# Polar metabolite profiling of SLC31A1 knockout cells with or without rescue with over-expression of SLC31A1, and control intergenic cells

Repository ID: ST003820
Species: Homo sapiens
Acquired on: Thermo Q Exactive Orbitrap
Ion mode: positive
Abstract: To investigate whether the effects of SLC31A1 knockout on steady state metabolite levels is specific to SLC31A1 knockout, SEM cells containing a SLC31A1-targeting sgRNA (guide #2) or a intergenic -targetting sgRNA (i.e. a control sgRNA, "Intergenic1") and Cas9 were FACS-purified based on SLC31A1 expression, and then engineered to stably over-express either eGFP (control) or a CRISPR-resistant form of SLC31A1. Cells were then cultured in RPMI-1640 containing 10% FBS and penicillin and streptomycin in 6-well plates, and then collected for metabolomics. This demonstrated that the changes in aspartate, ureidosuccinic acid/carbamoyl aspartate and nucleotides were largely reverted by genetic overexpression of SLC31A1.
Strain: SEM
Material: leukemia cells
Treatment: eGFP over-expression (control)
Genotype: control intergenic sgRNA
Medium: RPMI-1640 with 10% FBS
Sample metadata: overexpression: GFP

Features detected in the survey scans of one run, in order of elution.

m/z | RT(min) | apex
572.334 | 1.82 | 1.5e6
811.668 | 1.82 | 1.4e6
478.339 | 1.82 | 1.2e6
87.092 | 1.82 | 1.2e6
843.664 | 1.82 | 9.2e5
308.149 | 1.82 | 8.3e5
241.143 | 1.82 | 7.9e5
468.974 | 1.82 | 7.9e5
634.407 | 1.82 | 7.8e5
393.264 | 1.82 | 6.8e5
82.951 | 1.82 | 6.6e5
609.393 | 1.82 | 6.5e5
434.274 | 1.82 | 6.1e5
81.617 | 1.82 | 5.0e5
85.393 | 1.82 | 4.1e5
243.183 | 1.85 | 2.0e6
550.350 | 1.85 | 1.6e6
291.122 | 1.85 | 1.6e6
508.303 | 1.85 | 1.3e6
305.138 | 1.85 | 1.3e6
397.179 | 1.85 | 9.0e5
446.992 | 1.85 | 8.8e5
726.539 | 1.85 | 8.6e5
327.008 | 1.85 | 8.1e5
524.335 | 1.85 | 7.1e5
319.226 | 1.85 | 7.0e5
522.319 | 1.85 | 6.6e5
336.326 | 1.85 | 5.2e5
290.171 | 1.87 | 2.4e6
269.138 | 1.87 | 1.4e6
307.153 | 1.87 | 1.4e6
460.328 | 1.87 | 1.4e6
315.177 | 1.87 | 1.2e6
312.101 | 1.87 | 1.0e6
329.005 | 1.87 | 9.1e5
334.258 | 1.87 | 7.4e5
466.329 | 1.87 | 7.2e5
376.175 | 1.87 | 7.0e5
171.138 | 1.87 | 6.3e5
502.041 | 1.90 | 1.9e6
